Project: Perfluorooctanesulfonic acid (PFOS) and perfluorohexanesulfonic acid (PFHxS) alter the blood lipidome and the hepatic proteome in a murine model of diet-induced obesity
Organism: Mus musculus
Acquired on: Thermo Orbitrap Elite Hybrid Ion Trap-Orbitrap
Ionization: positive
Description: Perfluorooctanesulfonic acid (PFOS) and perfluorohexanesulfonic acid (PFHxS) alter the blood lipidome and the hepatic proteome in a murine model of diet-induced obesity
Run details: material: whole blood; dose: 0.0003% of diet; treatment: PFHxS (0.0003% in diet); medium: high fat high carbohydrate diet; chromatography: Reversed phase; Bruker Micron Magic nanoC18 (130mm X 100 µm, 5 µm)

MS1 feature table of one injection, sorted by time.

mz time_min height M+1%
595.136 41.36 1.9e4 53
389.112 41.36 1.8e4 15
433.089 41.36 1.3e4 -
449.113 41.36 1.1e4 22
354.193 41.36 8.3e3 -
507.082 41.36 6.1e3 -
744.190 41.36 5.4e3 36
354.679 41.36 4.7e3 28
433.064 41.36 4.6e3 -
354.645 41.36 4.4e3 -
354.609 41.36 4.3e3 -
354.806 41.36 4.0e3 -
355.464 41.36 3.5e3 -
354.619 41.36 3.4e3 -
354.707 41.36 3.1e3 39
354.766 41.36 3.0e3 -
355.481 41.36 2.9e3 -
355.471 41.36 2.8e3 59
354.776 41.36 2.7e3 -
355.521 41.36 2.6e3 -
376.094 41.36 2.6e3 -
354.338 41.36 2.5e3 -
355.332 41.36 2.5e3 -
354.544 41.36 2.4e3 -
354.563 41.36 2.4e3 -
354.752 41.36 2.4e3 -
354.582 41.36 2.3e3 -
355.500 41.36 2.3e3 -
354.716 41.36 2.2e3 -
355.517 41.36 2.2e3 -
420.031 41.36 2.1e3 -
354.537 41.36 2.0e3 -
361.066 41.36 2.0e3 -
355.619 41.36 1.9e3 -
355.385 41.36 1.8e3 -
354.635 41.36 1.8e3 -
355.555 41.36 1.5e3 -
553.016 41.36 1.5e3 -
561.111 41.43 5.6e3 47
354.732 41.43 3.4e3 -
355.392 41.43 3.0e3 -
354.598 41.43 2.4e3 -
355.543 41.43 2.3e3 -
492.035 41.43 2.0e3 -
439.203 41.43 1.9e3 -
355.613 41.43 1.9e3 -
354.770 41.43 1.7e3 -
453.218 41.43 1.7e3 -
384.987 41.43 1.6e3 -
684.007 41.43 1.6e3 -
535.005 41.43 1.3e3 -
768.553 41.43 1.3e3 -
355.528 41.50 2.8e3 -
355.422 41.50 2.7e3 -
354.613 41.50 2.4e3 -
414.057 41.50 2.0e3 -
355.505 41.50 1.8e3 -
355.538 41.57 2.4e3 -
525.179 41.63 5.8e3 -
385.293 41.63 1.8e3 -
581.241 41.70 1.5e4 31
355.487 41.70 2.0e3 -
638.125 41.75 2.4e3 -
399.309 41.89 4.4e3 -
411.172 41.89 4.2e3 -
471.078 41.89 1.7e3 -
1098.256 41.89 1.6e3 -
1169.275 41.89 1.3e3 -
429.561 41.89 1.2e3 -
376.077 41.89 1.2e3 -
798.215 41.89 1.2e3 -
487.075 41.89 1.2e3 -
772.077 41.89 1.2e3 -
355.591 41.89 1.2e3 -
980.275 41.89 1.2e3 -
354.533 41.89 1.1e3 -
802.161 41.89 1.0e3 -
355.534 42.00 1.7e3 -
356.534 42.00 7.3e2 -
536.164 42.12 1.6e3 -
355.354 42.12 1.5e3 -
785.128 42.12 1.4e3 -
876.180 42.12 1.2e3 -
425.289 42.18 1.6e4 -
428.501 42.18 1.2e3 -
429.675 42.18 9.7e2 -
429.423 42.18 9.6e2 -
355.439 42.20 1.7e3 -
1337.342 42.20 1.3e3 -
354.523 42.20 1.2e3 -
428.633 42.20 1.1e3 -
428.612 42.20 1.1e3 -
531.386 42.20 9.8e2 -
428.734 42.20 9.4e2 -
861.126 42.20 9.0e2 -
354.807 42.26 4.3e3 -
354.190 42.26 4.0e3 -
399.038 42.26 1.8e3 -
444.104 42.26 1.3e3 -
469.117 42.26 1.3e3 -
